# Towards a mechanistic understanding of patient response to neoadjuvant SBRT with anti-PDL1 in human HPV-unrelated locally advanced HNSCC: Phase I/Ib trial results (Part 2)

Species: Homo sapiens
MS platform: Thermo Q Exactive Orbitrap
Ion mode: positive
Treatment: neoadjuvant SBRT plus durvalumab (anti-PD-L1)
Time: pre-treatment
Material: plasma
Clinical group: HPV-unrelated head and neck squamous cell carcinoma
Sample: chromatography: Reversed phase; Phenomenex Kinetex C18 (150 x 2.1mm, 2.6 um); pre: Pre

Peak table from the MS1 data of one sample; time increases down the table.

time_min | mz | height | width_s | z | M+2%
4.28 | 176.927 | 4.0e4 | 4 | - | -
4.28 | 202.974 | 3.8e4 | 10 | - | -
4.28 | 215.010 | 3.7e4 | 2 | - | -
4.28 | 165.994 | 3.5e4 | 2 | - | -
4.28 | 94.065 | 3.2e4 | 9 | - | -
4.28 | 315.929 | 2.9e4 | 5 | - | -
4.29 | 183.985 | 3.7e4 | 5 | - | -
4.29 | 90.008 | 6.6e4 | 4 | - | -
4.29 | 169.002 | 3.0e4 | 4 | - | -
4.30 | 129.979 | 3.7e4 | 2 | - | -
4.32 | 112.519 | 1.9e5 | 1 | - | -
4.32 | 132.035 | 8.5e4 | 4 | - | -
4.32 | 117.102 | 2.7e4 | 3 | - | -
4.32 | 117.935 | 3.0e4 | 9 | - | -
4.33 | 136.022 | 2.7e4 | 4 | - | -
4.33 | 164.006 | 3.2e4 | 2 | - | -
4.34 | 73.065 | 2.9e4 | 4 | - | -
4.34 | 184.946 | 2.9e4 | 4 | - | -
4.34 | 184.017 | 2.6e4 | 2 | - | -
4.35 | 215.010 | 2.4e4 | 3 | - | -
4.36 | 190.967 | 3.8e4 | 4 | - | -
4.36 | 157.994 | 8.1e4 | 6 | - | -
4.36 | 135.101 | 3.0e4 | 4 | - | -
4.36 | 132.066 | 2.8e4 | 7 | - | -
4.36 | 191.983 | 2.5e4 | 3 | - | -
4.37 | 118.028 | 3.6e4 | 37 | - | -
4.38 | 138.055 | 2.3e4 | 2 | - | -
4.38 | 91.507 | 3.1e4 | 3 | - | -
4.38 | 116.082 | 3.0e4 | 5 | - | -
4.38 | 123.117 | 2.7e4 | 4 | - | -
4.39 | 125.060 | 2.6e4 | 4 | - | -
4.39 | 83.085 | 2.2e4 | 3 | - | -
4.40 | 142.097 | 2.7e4 | 10 | - | -
4.41 | 183.985 | 3.8e4 | 3 | - | -
4.42 | 86.084 | 3.4e4 | 22 | - | -
4.42 | 133.530 | 3.4e4 | 3 | - | -
4.43 | 118.065 | 2.5e4 | 4 | - | -
4.44 | 128.971 | 3.7e4 | 10 | - | -
4.44 | 363.036 | 3.5e4 | 11 | - | -
4.44 | 127.087 | 3.4e4 | 5 | - | -
4.44 | 187.931 | 3.1e4 | 9 | - | -
4.44 | 148.933 | 3.1e4 | 7 | - | -
4.45 | 202.974 | 3.9e4 | 15 | - | -
4.45 | 114.066 | 3.7e4 | 32 | - | -
4.45 | 225.987 | 3.3e4 | 4 | - | -
4.45 | 166.999 | 2.9e4 | 3 | - | -
4.45 | 391.986 | 2.9e4 | 3 | - | -
4.45 | 135.084 | 2.9e4 | 3 | - | -
4.45 | 142.086 | 2.5e4 | 5 | - | -
4.45 | 101.096 | 2.2e4 | 3 | - | -
4.45 | 126.103 | 1.2e5 | 28 | - | -
4.45 | 212.003 | 2.9e4 | 4 | - | -
4.45 | 91.050 | 2.8e4 | 3 | - | -
4.45 | 155.070 | 2.5e4 | 5 | - | -
4.47 | 136.022 | 2.5e4 | 8 | - | -
4.47 | 169.960 | 2.4e4 | 3 | - | -
4.47 | 152.071 | 3.1e4 | 12 | - | -
4.47 | 84.960 | 3.1e4 | 5 | - | -
4.48 | 181.122 | 2.9e4 | 5 | - | -
4.48 | 139.039 | 2.1e4 | 3 | - | -
4.48 | 158.081 | 2.9e4 | 7 | - | -
4.48 | 207.985 | 2.6e4 | 8 | - | -
4.48 | 117.965 | 2.5e4 | 3 | - | -
4.48 | 69.070 | 2.5e4 | 6 | - | -
4.48 | 135.117 | 2.5e4 | 6 | - | -
4.49 | 91.028 | 2.5e4 | 4 | - | -
4.50 | 95.044 | 3.0e4 | 5 | - | -
4.50 | 185.154 | 2.8e4 | 5 | - | -
4.50 | 149.966 | 2.5e4 | 3 | - | -
4.51 | 105.520 | 2.7e4 | 4 | - | -
4.52 | 91.050 | 2.5e4 | 4 | - | -
4.53 | 99.014 | 1.5e5 | 12 | - | -
4.54 | 110.522 | 1.7e5 | 4 | - | -
4.54 | 181.033 | 2.4e4 | 4 | - | -
4.54 | 85.028 | 2.1e4 | 3 | - | -
4.56 | 292.887 | 2.8e4 | 10 | - | -
4.56 | 180.034 | 2.6e4 | 5 | - | -
4.56 | 120.965 | 2.2e4 | 3 | - | -
4.56 | 117.934 | 2.3e4 | 4 | - | -
4.58 | 235.169 | 2.9e4 | 12 | - | -
4.58 | 70.013 | 2.8e4 | 11 | - | -
4.58 | 127.087 | 2.8e4 | 15 | - | -
4.58 | 68.993 | 2.5e4 | 4 | - | -
4.58 | 155.070 | 2.3e4 | 5 | - | -
4.58 | 209.153 | 2.1e4 | 3 | - | -
4.58 | 170.985 | 2.9e4 | 3 | - | -
4.58 | 97.065 | 2.7e4 | 3 | - | -
4.58 | 169.960 | 2.6e4 | 10 | - | -
4.58 | 146.081 | 2.2e4 | 3 | - | -
4.59 | 173.081 | 3.3e4 | 9 | - | -
4.59 | 325.220 | 2.8e4 | 3 | - | -
4.59 | 121.971 | 2.8e4 | 5 | - | -
4.59 | 363.035 | 2.8e4 | 17 | - | -
4.59 | 135.080 | 2.8e4 | 14 | - | -
4.59 | 389.988 | 2.4e4 | 4 | - | -
4.59 | 115.039 | 2.3e4 | 5 | - | -
4.59 | 190.050 | 2.3e4 | 3 | - | -
4.60 | 252.943 | 2.2e4 | 5 | - | -
4.62 | 135.102 | 2.7e4 | 9 | - | -
4.62 | 163.940 | 2.4e4 | 3 | - | -
4.62 | 208.039 | 2.3e4 | 4 | - | -
4.63 | 102.536 | 2.8e4 | 3 | - | -
4.63 | 195.138 | 2.6e4 | 3 | - | -
4.63 | 110.522 | 1.6e5 | 6 | - | -
4.63 | 112.076 | 2.8e4 | 5 | - | -
4.63 | 213.185 | 2.4e4 | 6 | - | -
4.63 | 120.965 | 2.4e4 | 2 | - | -
4.63 | 129.091 | 2.2e4 | 5 | - | -
4.64 | 157.994 | 3.6e4 | 4 | - | -
4.64 | 102.508 | 3.1e4 | 19 | - | -
4.64 | 173.117 | 2.6e4 | 9 | - | -
4.64 | 85.028 | 2.3e4 | 3 | - | -
4.64 | 142.097 | 2.3e4 | 3 | - | -
4.64 | 173.977 | 2.2e4 | 6 | - | -
4.64 | 79.996 | 2.7e4 | 4 | - | -
4.66 | 198.978 | 3.2e4 | 36 | - | -
4.66 | 139.039 | 2.5e4 | 6 | - | -
4.66 | 101.096 | 2.5e4 | 7 | - | -
4.66 | 95.044 | 2.2e4 | 4 | - | -
4.66 | 127.112 | 2.5e4 | 14 | - | -
4.67 | 69.994 | 2.5e4 | 8 | - | -
4.68 | 389.988 | 3.3e4 | 10 | - | -
4.68 | 281.922 | 2.9e4 | 3 | - | -
4.68 | 70.013 | 2.9e4 | 3 | - | -
4.68 | 107.950 | 2.8e4 | 22 | - | -
4.68 | 129.054 | 2.8e4 | 5 | - | -
4.68 | 75.935 | 2.6e4 | 6 | - | -
4.68 | 148.933 | 2.5e4 | 10 | - | -
4.68 | 110.009 | 2.3e4 | 6 | - | -
4.68 | 120.965 | 2.2e4 | 3 | - | -
4.68 | 94.065 | 2.7e4 | 13 | - | -
4.69 | 125.964 | 6.2e4 | 4 | - | -
4.69 | 233.138 | 3.1e4 | 21 | - | -
4.69 | 88.004 | 2.8e4 | 5 | - | -
4.69 | 296.863 | 2.8e4 | 3 | - | -
4.69 | 181.122 | 2.8e4 | 15 | - | -
4.69 | 247.943 | 2.6e4 | 5 | - | -
4.70 | 147.076 | 3.2e4 | 31 | - | -
4.70 | 208.039 | 2.9e4 | 2 | - | -
4.71 | 118.527 | 3.1e4 | 21 | - | -
4.71 | 97.065 | 2.7e4 | 13 | - | -
4.71 | 129.091 | 2.4e4 | 12 | - | -
4.72 | 169.960 | 2.1e4 | 3 | - | -
4.72 | 155.933 | 2.3e4 | 13 | - | -
4.72 | 118.943 | 2.1e4 | 7 | - | -
4.73 | 110.522 | 9.9e4 | 2 | - | -
4.73 | 99.014 | 9.8e4 | 3 | - | -
4.73 | 109.022 | 9.6e4 | 8 | - | -
4.73 | 115.039 | 2.5e4 | 4 | - | -
4.75 | 69.070 | 2.6e4 | 10 | - | -
4.76 | 267.901 | 2.8e4 | 4 | - | -
4.76 | 221.994 | 2.0e4 | 4 | - | -
4.76 | 159.084 | 2.4e4 | 15 | - | -
4.76 | 195.962 | 2.4e4 | 4 | - | -
4.77 | 160.986 | 3.7e4 | 4 | - | -
4.77 | 354.285 | 3.1e4 | 42 | - | -
4.77 | 91.050 | 2.9e4 | 24 | - | -
4.77 | 223.096 | 2.8e4 | 9 | - | -
4.77 | 189.997 | 2.6e4 | 4 | - | -
4.77 | 135.102 | 2.5e4 | 4 | - | -
4.77 | 234.133 | 2.5e4 | 5 | - | -
4.77 | 159.102 | 2.2e4 | 3 | - | -
4.77 | 120.965 | 2.3e4 | 5 | - | -
4.78 | 112.076 | 3.0e4 | 4 | - | -
4.78 | 129.054 | 2.6e4 | 6 | - | -
4.78 | 296.863 | 2.5e4 | 3 | - | -
4.78 | 121.971 | 2.1e4 | 7 | - | -
4.78 | 115.039 | 1.9e4 | 4 | - | -
4.79 | 91.028 | 2.4e4 | 6 | - | -
4.79 | 94.065 | 2.2e4 | 6 | - | -
4.80 | 155.070 | 2.8e4 | 11 | - | -
4.81 | 325.220 | 2.8e4 | 5 | - | -
4.81 | 150.014 | 2.0e4 | 3 | - | -
4.82 | 75.935 | 2.4e4 | 5 | - | -
4.82 | 193.999 | 2.3e4 | 3 | - | -
4.82 | 285.909 | 2.2e4 | 3 | - | -
4.82 | 217.959 | 2.1e4 | 3 | - | -
4.84 | 105.520 | 1.9e4 | 3 | - | -
4.84 | 157.994 | 2.7e4 | 3 | - | -
4.84 | 118.527 | 2.5e4 | 3 | - | -
4.84 | 252.943 | 2.3e4 | 9 | - | -
4.84 | 158.118 | 2.2e4 | 5 | - | -
4.84 | 167.070 | 1.9e4 | 3 | - | -
4.85 | 136.022 | 2.2e4 | 3 | - | -
4.86 | 129.054 | 2.4e4 | 5 | - | -
4.86 | 106.520 | 2.1e4 | 6 | - | -
4.86 | 100.024 | 2.2e4 | 6 | - | -
4.86 | 267.901 | 2.0e4 | 3 | - | -
4.87 | 132.035 | 3.5e4 | 5 | - | -
4.87 | 289.889 | 2.7e4 | 3 | - | -
4.87 | 209.154 | 2.7e4 | 9 | - | -
4.88 | 113.096 | 2.1e4 | 6 | - | -
4.89 | 296.863 | 2.4e4 | 3 | - | -
4.89 | 190.050 | 2.2e4 | 5 | - | -
4.90 | 88.004 | 2.9e4 | 5 | - | -
4.90 | 144.961 | 2.5e4 | 4 | - | -
4.91 | 139.039 | 2.5e4 | 15 | - | -
4.91 | 114.073 | 2.2e4 | 3 | - | -
4.91 | 83.536 | 2.1e4 | 3 | - | -
4.93 | 153.938 | 2.7e4 | 5 | - | -
4.93 | 120.965 | 2.5e4 | 5 | - | -
4.93 | 148.933 | 2.3e4 | 2 | - | -
4.93 | 111.080 | 2.2e4 | 9 | - | -
4.94 | 267.901 | 3.0e4 | 3 | - | -
4.94 | 152.071 | 2.8e4 | 21 | - | -
4.96 | 130.123 | 2.8e4 | 6 | - | -
4.96 | 146.961 | 2.4e4 | 11 | - | -
4.97 | 70.013 | 2.8e4 | 7 | - | -
4.98 | 157.994 | 3.7e4 | 2 | - | -
4.98 | 110.060 | 2.3e4 | 3 | - | -
